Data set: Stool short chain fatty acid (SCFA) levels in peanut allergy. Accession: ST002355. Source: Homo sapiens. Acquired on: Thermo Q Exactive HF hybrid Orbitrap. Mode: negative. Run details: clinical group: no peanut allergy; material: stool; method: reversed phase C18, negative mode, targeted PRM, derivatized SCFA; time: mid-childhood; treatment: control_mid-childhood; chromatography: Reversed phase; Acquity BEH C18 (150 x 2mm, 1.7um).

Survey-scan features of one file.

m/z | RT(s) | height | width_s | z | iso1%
260.0901 | 474 | 2.8e4 | 2 | - | -
284.1155 | 474 | 2.3e4 | 1 | - | -
320.1267 | 474 | 2.2e4 | 2 | - | -
251.9952 | 474 | 1.8e4 | 4 | - | -
197.9226 | 474 | 2.5e4 | 4 | - | -
225.7956 | 474 | 2.3e4 | 7 | - | -
246.8864 | 474 | 1.4e4 | 2 | - | -
199.0835 | 475 | 2.4e4 | 2 | - | -
276.9917 | 475 | 2.1e4 | 3 | - | -
276.0741 | 475 | 2.0e4 | 2 | - | -
255.1101 | 475 | 2.1e4 | 2 | - | -
195.0599 | 475 | 1.9e4 | 2 | - | -
259.0011 | 475 | 1.6e4 | 2 | - | -
180.9575 | 475 | 2.2e4 | 6 | - | -
208.9340 | 475 | 2.1e4 | 5 | - | -
232.9317 | 476 | 2.2e4 | 6 | - | -
235.9443 | 476 | 1.9e4 | 2 | - | -
236.9293 | 476 | 3.7e4 | 8 | - | -
294.9535 | 476 | 2.2e4 | 6 | - | -
198.9359 | 476 | 1.8e4 | 2 | - | -
311.1013 | 476 | 2.4e4 | 3 | - | -
186.0436 | 476 | 2.3e4 | 4 | - | -
178.0503 | 476 | 2.1e4 | 6 | - | -
202.0828 | 476 | 2.0e4 | 1 | - | -
265.9259 | 477 | 2.1e4 | 2 | - | -
240.0739 | 477 | 2.1e4 | 2 | - | -
371.9011 | 477 | 2.7e4 | 8 | - | -
152.9245 | 477 | 2.6e4 | 7 | - | -
238.9316 | 477 | 2.5e4 | 7 | - | -
180.9574 | 477 | 2.2e4 | 1 | - | -
154.0402 | 477 | 2.7e4 | 14 | - | -
212.9826 | 477 | 2.4e4 | 9 | - | -
378.1436 | 477 | 2.4e4 | 2 | - | -
177.0663 | 477 | 2.2e4 | 9 | - | -
272.1268 | 477 | 2.2e4 | 5 | - | -
251.0900 | 477 | 2.1e4 | 6 | - | -
199.0388 | 478 | 2.8e4 | 12 | - | -
273.0744 | 478 | 2.5e4 | 3 | - | -
233.1154 | 478 | 2.5e4 | 3 | - | -
230.0782 | 478 | 2.3e4 | 2 | - | -
333.1221 | 478 | 2.7e4 | 3 | - | -
191.0762 | 478 | 2.6e4 | 4 | - | -
354.1324 | 478 | 2.4e4 | 3 | - | -
266.1050 | 478 | 3.0e4 | 2 | - | -
302.1822 | 478 | 2.9e4 | 3 | - | -
282.0998 | 478 | 2.8e4 | 7 | - | -
188.0673 | 478 | 2.3e4 | 3 | - | -
198.0668 | 478 | 2.1e4 | 2 | - | -
174.0301 | 479 | 4.2e4 | 10 | - | -
259.0839 | 479 | 3.4e4 | 17 | - | -
217.1091 | 479 | 2.8e4 | 3 | - | -
251.0687 | 479 | 2.6e4 | 5 | - | -
268.1055 | 479 | 3.5e4 | 9 | - | -
260.0902 | 479 | 3.3e4 | 13 | - | -
322.1060 | 479 | 3.3e4 | 20 | - | -
269.0895 | 479 | 3.2e4 | 12 | - | -
281.0794 | 479 | 2.2e4 | 4 | - | -
163.0253 | 479 | 3.4e4 | 5 | - | -
326.1010 | 479 | 3.4e4 | 9 | - | -
241.0730 | 479 | 3.3e4 | 7 | - | -
233.0870 | 479 | 2.7e4 | 5 | - | -
318.1212 | 479 | 2.7e4 | 3 | - | -
318.1321 | 479 | 2.6e4 | 13 | - | -
367.1275 | 479 | 2.6e4 | 2 | - | -
341.1481 | 479 | 2.5e4 | 6 | - | -
300.1104 | 479 | 2.4e4 | 4 | - | -
177.0663 | 479 | 2.2e4 | 2 | - | -
333.1320 | 480 | 3.0e4 | 8 | - | -
302.1373 | 480 | 2.8e4 | 1 | - | -
310.1424 | 480 | 2.6e4 | 13 | - | -
198.0415 | 480 | 2.8e4 | 6 | - | -
182.0929 | 480 | 2.7e4 | 10 | - | -
291.0075 | 480 | 2.4e4 | 5 | - | -
227.8942 | 480 | 2.5e4 | 2 | - | -
333.1221 | 481 | 2.8e4 | 2 | - | -
215.0764 | 481 | 2.5e4 | 9 | - | -
299.9193 | 482 | 2.1e4 | 5 | - | -
178.0503 | 482 | 1.9e4 | 2 | - | -
161.0559 | 482 | 2.9e4 | 11 | - | -
276.9917 | 482 | 2.2e4 | 4 | - | -
240.9108 | 482 | 2.1e4 | 4 | - | -
254.0898 | 482 | 4.8e4 | 8 | - | -
216.0775 | 482 | 3.7e4 | 6 | - | -
228.0991 | 482 | 3.4e4 | 20 | - | -
188.0674 | 482 | 3.0e4 | 4 | - | -
254.0685 | 482 | 3.0e4 | 7 | - | -
358.1273 | 482 | 2.9e4 | 7 | - | -
329.1369 | 482 | 2.8e4 | 3 | - | -
199.0986 | 482 | 2.6e4 | 6 | - | -
174.0247 | 482 | 2.5e4 | 2 | - | -
266.1050 | 482 | 2.4e4 | 5 | - | -
233.1155 | 482 | 2.2e4 | 2 | - | -
211.0470 | 482 | 2.2e4 | 3 | - | -
199.0388 | 482 | 2.8e4 | 5 | - | -
199.0833 | 482 | 2.7e4 | 7 | - | -
215.0338 | 482 | 2.6e4 | 3 | - | -
189.0605 | 482 | 2.5e4 | 4 | - | -
187.0386 | 482 | 2.4e4 | 5 | - | -
321.1317 | 482 | 2.3e4 | 6 | - | -
213.0548 | 482 | 2.0e4 | 4 | - | -
294.9535 | 482 | 1.9e4 | 3 | - | -
177.0664 | 483 | 2.8e4 | 3 | - | -
279.0849 | 483 | 2.4e4 | 2 | - | -
345.1319 | 483 | 2.3e4 | 3 | - | -
180.9229 | 483 | 3.4e4 | 5 | - | -
236.9289 | 484 | 3.1e4 | 4 | - | -
304.9140 | 484 | 2.0e4 | 1 | - | -
201.1127 | 485 | 3.1e4 | 8 | - | -
186.0436 | 485 | 2.3e4 | 9 | - | -
311.1012 | 485 | 2.5e4 | 2 | - | -
170.9435 | 485 | 2.0e4 | 4 | - | -
225.0780 | 485 | 4.4e4 | 16 | - | -
245.0682 | 485 | 4.0e4 | 16 | - | -
311.1377 | 485 | 3.9e4 | 18 | - | -
159.0556 | 485 | 3.9e4 | 4 | - | -
174.0299 | 485 | 3.9e4 | 1 | - | -
156.0307 | 485 | 3.9e4 | 18 | - | -
175.0982 | 485 | 3.8e4 | 15 | - | -
346.1271 | 485 | 3.6e4 | 10 | - | -
227.0573 | 485 | 3.6e4 | 1 | - | -
154.0402 | 485 | 3.4e4 | 4 | - | -
320.1266 | 485 | 3.4e4 | 2 | - | -
263.0788 | 485 | 3.3e4 | 15 | - | -
276.1005 | 485 | 3.3e4 | 13 | - | -
254.0686 | 485 | 3.1e4 | 2 | - | -
343.1274 | 485 | 3.0e4 | 13 | - | -
212.9826 | 485 | 3.0e4 | 10 | - | -
150.0300 | 485 | 3.0e4 | 13 | - | -
279.1213 | 485 | 2.9e4 | 7 | - | -
240.0740 | 485 | 2.8e4 | 6 | - | -
175.0507 | 485 | 2.8e4 | 5 | - | -
236.0941 | 485 | 2.8e4 | 2 | - | -
282.0999 | 485 | 2.7e4 | 4 | - | -
171.0402 | 485 | 2.7e4 | 17 | - | -
305.1270 | 485 | 2.7e4 | 4 | - | -
300.1105 | 485 | 2.7e4 | 2 | - | -
310.1166 | 485 | 2.4e4 | 4 | - | -
286.0836 | 486 | 2.8e4 | 4 | - | -
348.1328 | 486 | 2.2e4 | 2 | - | -
155.9906 | 487 | 2.9e4 | 5 | - | -
191.9457 | 487 | 2.2e4 | 3 | - | -
152.9245 | 487 | 2.4e4 | 4 | - | -
225.0550 | 487 | 2.4e4 | 4 | - | -
251.0899 | 487 | 2.3e4 | 1 | - | -
352.1278 | 487 | 2.3e4 | 3 | - | -
227.8941 | 488 | 2.6e4 | 4 | - | -
291.1112 | 488 | 3.0e4 | 18 | - | -
302.1373 | 488 | 2.8e4 | 4 | - | -
174.0300 | 488 | 3.4e4 | 2 | - | -
182.0928 | 488 | 2.8e4 | 2 | - | -
233.0871 | 489 | 3.6e4 | 8 | - | -
163.0254 | 489 | 3.1e4 | 2 | - | -
241.8825 | 489 | 2.6e4 | 3 | - | -
309.1109 | 489 | 3.7e4 | 14 | - | -
261.0741 | 489 | 3.3e4 | 21 | - | -
172.0720 | 489 | 3.1e4 | 11 | - | -
188.0674 | 489 | 2.9e4 | 3 | - | -
280.1317 | 489 | 2.8e4 | 2 | - | -
174.0496 | 489 | 3.6e4 | 14 | - | -
251.1150 | 489 | 3.6e4 | 18 | - | -
217.1092 | 489 | 3.6e4 | 11 | - | -
344.1114 | 489 | 3.5e4 | 4 | - | -
290.1010 | 489 | 3.3e4 | 13 | - | -
341.1482 | 489 | 3.2e4 | 7 | - | -
160.0871 | 489 | 3.1e4 | 4 | - | -
357.1433 | 489 | 3.1e4 | 4 | - | -
336.1328 | 489 | 3.0e4 | 18 | - | -
185.0669 | 489 | 2.9e4 | 2 | - | -
231.0631 | 489 | 2.7e4 | 3 | - | -
316.9480 | 490 | 3.0e4 | 5 | - | -
236.1152 | 491 | 4.5e4 | 17 | - | -
293.1006 | 491 | 4.1e4 | 15 | - | -
174.0301 | 491 | 4.8e4 | 4 | - | -
205.9659 | 491 | 4.6e4 | 24 | - | -
161.0541 | 491 | 4.1e4 | 2 | - | -
187.0065 | 491 | 3.6e4 | 5 | - | -
300.1104 | 491 | 3.5e4 | 4 | - | -
174.0246 | 491 | 3.3e4 | 12 | - | -
362.8757 | 491 | 2.5e4 | 5 | - | -
265.1057 | 492 | 3.9e4 | 19 | - | -
172.0720 | 492 | 3.8e4 | 6 | - | -
150.0299 | 492 | 3.6e4 | 3 | - | -
228.0523 | 492 | 3.6e4 | 19 | - | -
251.0899 | 492 | 3.5e4 | 4 | - | -
215.0763 | 492 | 3.5e4 | 6 | - | -
293.1159 | 492 | 3.4e4 | 10 | - | -
205.1091 | 492 | 3.0e4 | 17 | - | -
241.0731 | 492 | 4.8e4 | 1 | - | -
321.1318 | 492 | 3.7e4 | 2 | - | -
212.9826 | 492 | 3.7e4 | 4 | - | -
266.1050 | 492 | 3.3e4 | 3 | - | -
366.1435 | 492 | 3.3e4 | 4 | - | -
327.0325 | 492 | 4.4e4 | 5 | - | -
228.1142 | 492 | 3.7e4 | 2 | - | -
241.1020 | 493 | 3.5e4 | 4 | - | -
310.1242 | 493 | 3.0e4 | 3 | - | -
325.0323 | 493 | 2.9e4 | 4 | - | -
257.1336 | 493 | 3.9e4 | 2 | - | -
180.8990 | 493 | 3.9e4 | 9 | - | -
214.8325 | 493 | 3.8e4 | 7 | - | -
228.1254 | 493 | 3.0e4 | 5 | - | -
317.1368 | 494 | 4.6e4 | 11 | - | -
175.0506 | 494 | 4.4e4 | 4 | - | -
354.1324 | 494 | 4.3e4 | 7 | - | -
189.0606 | 494 | 4.1e4 | 5 | - | -
170.0352 | 494 | 4.0e4 | 7 | - | -
378.1436 | 494 | 3.9e4 | 9 | - | -
358.1272 | 494 | 3.9e4 | 5 | - | -
191.0762 | 494 | 3.8e4 | 13 | - | -
305.1270 | 494 | 3.5e4 | 6 | - | -
236.9294 | 494 | 4.2e4 | 19 | - | -
155.9905 | 494 | 3.5e4 | 2 | - | -
308.9982 | 494 | 3.4e4 | 3 | - | -
294.1029 | 494 | 3.4e4 | 2 | - | -
296.1445 | 494 | 2.8e4 | 2 | - | -
284.1154 | 495 | 4.4e4 | 9 | - | -
305.1369 | 495 | 4.4e4 | 4 | - | -
293.1269 | 495 | 4.2e4 | 5 | - | -
327.1214 | 495 | 4.0e4 | 7 | - | -
177.0662 | 495 | 3.8e4 | 9 | - | -
174.0495 | 495 | 3.7e4 | 6 | - | -
296.1003 | 495 | 3.6e4 | 7 | - | -
259.1314 | 495 | 3.1e4 | 5 | - | -
201.0527 | 495 | 3.0e4 | 3 | - | -
211.0469 | 495 | 3.0e4 | 5 | - | -
191.0191 | 495 | 3.7e4 | 3 | - | -
154.9415 | 495 | 3.0e4 | 5 | - | -
221.0790 | 495 | 4.6e4 | 10 | - | -
290.1261 | 495 | 4.5e4 | 4 | - | -
291.1111 | 495 | 4.4e4 | 6 | - | -
233.0871 | 495 | 4.2e4 | 5 | - | -
199.0387 | 495 | 3.7e4 | 16 | - | -
346.1271 | 495 | 3.6e4 | 5 | - | -
300.1104 | 495 | 3.2e4 | 3 | - | -
265.1209 | 495 | 3.1e4 | 3 | - | -
240.0737 | 495 | 3.1e4 | 4 | - | -
279.0848 | 495 | 2.9e4 | 2 | - | -
268.1053 | 496 | 4.6e4 | 6 | - | -
333.1320 | 496 | 4.1e4 | 13 | - | -
199.0830 | 496 | 4.0e4 | 3 | - | -
254.0896 | 496 | 3.8e4 | 3 | - | -
213.0628 | 496 | 3.8e4 | 4 | - | -
261.0743 | 496 | 3.8e4 | 5 | - | -
182.0928 | 496 | 3.7e4 | 5 | - | -
333.1221 | 496 | 3.6e4 | 19 | - | -
213.0538 | 496 | 3.6e4 | 5 | - | -
171.0402 | 496 | 3.4e4 | 3 | - | -
322.1164 | 496 | 3.4e4 | 4 | - | -
320.1267 | 496 | 3.4e4 | 4 | - | -
277.0948 | 496 | 3.0e4 | 3 | - | -
263.1151 | 496 | 2.8e4 | 2 | - | -
263.1049 | 496 | 3.8e4 | 26 | - | -
156.0769 | 496 | 3.3e4 | 13 | - | -
294.1211 | 496 | 4.2e4 | 13 | - | -
153.0489 | 496 | 3.7e4 | 2 | - | -
352.1279 | 496 | 3.2e4 | 3 | - | -
174.0300 | 497 | 4.7e4 | 5 | - | -
272.1268 | 497 | 4.0e4 | 18 | - | -
265.1056 | 497 | 3.4e4 | 6 | - | -
281.0794 | 497 | 3.4e4 | 6 | - | -
291.0848 | 497 | 3.2e4 | 2 | - | -
236.0940 | 497 | 3.1e4 | 3 | - | -
187.0386 | 497 | 2.7e4 | 4 | - | -
311.1012 | 497 | 2.6e4 | 2 | - | -
226.9176 | 498 | 3.0e4 | 2 | - | -
195.9766 | 498 | 3.7e4 | 56 | - | -
217.0495 | 498 | 2.4e4 | 1 | - | -
438.0174 | 499 | 4.1e4 | 5 | - | -
316.9479 | 499 | 3.3e4 | 3 | - | -
214.8325 | 499 | 3.3e4 | 2 | - | -
207.8363 | 499 | 3.2e4 | 3 | - | -
228.1141 | 499 | 3.1e4 | 2 | - | -
154.9415 | 499 | 2.9e4 | 5 | - | -
215.0338 | 499 | 2.7e4 | 5 | - | -
178.9482 | 499 | 3.8e4 | 11 | - | -
213.0545 | 499 | 3.6e4 | 4 | - | -
188.0671 | 499 | 3.5e4 | 3 | - | -
305.1369 | 499 | 3.5e4 | 2 | - | -
344.1115 | 499 | 3.3e4 | 2 | - | -
233.1154 | 500 | 3.9e4 | 10 | - | -
309.1108 | 500 | 3.7e4 | 2 | - | -
218.0570 | 500 | 3.5e4 | 4 | - | -
347.1376 | 500 | 3.3e4 | 2 | - | -
202.0825 | 500 | 2.9e4 | 2 | - | -
339.0877 | 500 | 4.8e4 | 5 | - | -
227.1072 | 500 | 3.9e4 | 5 | - | -
178.9770 | 500 | 3.5e4 | 5 | - | -
308.9981 | 500 | 3.1e4 | 7 | - | -
205.9356 | 500 | 3.8e4 | 8 | - | -
156.0307 | 500 | 3.6e4 | 4 | - | -
180.9228 | 500 | 3.1e4 | 2 | - | -
173.9254 | 501 | 4.0e4 | 8 | - | -
241.1020 | 501 | 3.4e4 | 4 | - | -
212.8343 | 501 | 3.4e4 | 7 | - | -
191.0191 | 501 | 4.5e4 | 7 | - | -
212.9826 | 501 | 4.1e4 | 10 | - | -
251.0687 | 501 | 4.0e4 | 8 | - | -
180.8989 | 501 | 2.8e4 | 2 | - | -
154.9178 | 501 | 2.8e4 | 4 | - | -
241.0497 | 502 | 3.7e4 | 10 | - | -
234.0881 | 502 | 3.0e4 | 3 | - | -
284.1154 | 502 | 4.5e4 | 4 | - | -
326.1011 | 503 | 4.5e4 | 7 | - | -
366.1434 | 503 | 4.2e4 | 22 | - | -
348.1328 | 503 | 3.6e4 | 4 | - | -
236.0940 | 503 | 3.3e4 | 4 | - | -
281.1267 | 503 | 3.1e4 | 3 | - | -
198.0415 | 504 | 4.5e4 | 28 | - | -
266.1049 | 504 | 4.3e4 | 9 | - | -
277.0946 | 504 | 4.1e4 | 9 | - | -
318.1211 | 504 | 3.8e4 | 3 | - | -
249.0742 | 504 | 3.7e4 | 4 | - | -
365.1481 | 504 | 3.6e4 | 7 | - | -
175.0507 | 504 | 3.5e4 | 2 | - | -
161.0559 | 504 | 3.5e4 | 2 | - | -
193.0613 | 504 | 3.4e4 | 5 | - | -
213.0628 | 505 | 4.3e4 | 16 | - | -
378.1436 | 505 | 3.8e4 | 3 | - | -
291.0849 | 505 | 3.4e4 | 5 | - | -
341.1117 | 506 | 3.9e4 | 8 | - | -
255.1101 | 506 | 3.9e4 | 10 | - | -
171.0402 | 506 | 3.3e4 | 9 | - | -
321.1318 | 506 | 4.6e4 | 8 | - | -
216.0776 | 506 | 4.4e4 | 19 | - | -
236.0940 | 506 | 4.4e4 | 4 | - | -
333.1320 | 506 | 4.1e4 | 5 | - | -
199.0984 | 506 | 4.1e4 | 13 | - | -
322.1166 | 506 | 4.1e4 | 7 | - | -
329.1369 | 506 | 4.0e4 | 7 | - | -
209.0578 | 506 | 3.9e4 | 8 | - | -
231.0631 | 506 | 3.8e4 | 5 | - | -
150.0299 | 506 | 3.8e4 | 14 | - | -
218.0569 | 506 | 3.8e4 | 4 | - | -
182.0928 | 506 | 3.6e4 | 4 | - | -
199.0829 | 506 | 3.6e4 | 15 | - | -
295.1313 | 506 | 3.5e4 | 4 | - | -
265.1208 | 506 | 3.5e4 | 4 | - | -
372.1429 | 506 | 3.3e4 | 2 | - | -
240.0739 | 506 | 3.2e4 | 5 | - | -
308.1003 | 506 | 3.2e4 | 5 | - | -
333.1221 | 506 | 4.2e4 | 5 | - | -
320.1266 | 506 | 4.1e4 | 12 | - | -
205.0919 | 506 | 3.9e4 | 6 | - | -
332.1116 | 506 | 3.9e4 | 6 | - | -
177.0663 | 506 | 3.6e4 | 8 | - | -
281.0795 | 506 | 3.4e4 | 6 | - | -
243.0629 | 506 | 3.4e4 | 2 | - | -
356.1480 | 506 | 3.1e4 | 2 | - | -
300.1103 | 507 | 4.3e4 | 8 | - | -
261.0741 | 507 | 4.3e4 | 23 | - | -
299.1010 | 507 | 4.1e4 | 4 | - | -
185.0671 | 507 | 4.0e4 | 5 | - | -
227.0573 | 507 | 3.9e4 | 5 | - | -
251.0899 | 507 | 3.8e4 | 12 | - | -
151.0252 | 507 | 3.5e4 | 9 | - | -
258.9159 | 508 | 4.6e4 | 16 | - | -
280.1317 | 508 | 3.7e4 | 2 | - | -
334.1170 | 508 | 3.0e4 | 4 | - | -
325.0946 | 508 | 4.4e4 | 4 | - | -
346.1270 | 508 | 4.5e4 | 18 | - | -
298.1422 | 508 | 4.5e4 | 3 | - | -
163.0253 | 508 | 4.3e4 | 2 | - | -
284.1154 | 508 | 4.3e4 | 14 | - | -
310.1165 | 508 | 3.5e4 | 3 | - | -
189.0605 | 508 | 2.9e4 | 3 | - | -
221.8002 | 509 | 3.1e4 | 2 | - | -
207.8363 | 509 | 4.3e4 | 3 | - | -
205.8392 | 509 | 3.9e4 | 2 | - | -
197.9018 | 509 | 3.2e4 | 3 | - | -
205.9363 | 509 | 3.1e4 | 6 | - | -
180.8989 | 509 | 2.5e4 | 3 | - | -
236.9294 | 510 | 3.3e4 | 5 | - | -
275.9187 | 510 | 2.7e4 | 4 | - | -
191.0762 | 510 | 4.3e4 | 17 | - | -
173.9255 | 510 | 3.6e4 | 8 | - | -
291.0849 | 510 | 3.1e4 | 2 | - | -
230.0784 | 510 | 3.0e4 | 3 | - | -
195.9765 | 511 | 3.3e4 | 2 | - | -
298.1423 | 511 | 3.0e4 | 1 | - | -
310.1163 | 511 | 3.7e4 | 7 | - | -
175.0506 | 511 | 3.2e4 | 10 | - | -
273.0743 | 511 | 3.0e4 | 2 | - | -
212.9826 | 511 | 2.7e4 | 3 | - | -
344.1115 | 511 | 2.7e4 | 1 | - | -
251.0686 | 512 | 3.5e4 | 6 | - | -
185.0576 | 512 | 3.2e4 | 2 | - | -
233.0870 | 512 | 4.1e4 | 12 | - | -
170.0352 | 512 | 4.0e4 | 4 | - | -
378.1436 | 512 | 3.7e4 | 5 | - | -
156.0769 | 512 | 3.6e4 | 11 | - | -
172.0720 | 512 | 3.6e4 | 5 | - | -
345.1319 | 512 | 3.6e4 | 5 | - | -
199.0388 | 512 | 3.4e4 | 8 | - | -
349.1169 | 512 | 3.4e4 | 3 | - | -
195.0599 | 512 | 3.3e4 | 3 | - | -
290.1162 | 512 | 3.1e4 | 4 | - | -
232.9145 | 512 | 2.8e4 | 8 | - | -
161.0653 | 513 | 2.7e4 | 4 | - | -
164.9562 | 514 | 4.5e4 | 18 | - | -
316.9479 | 514 | 3.0e4 | 5 | - | -
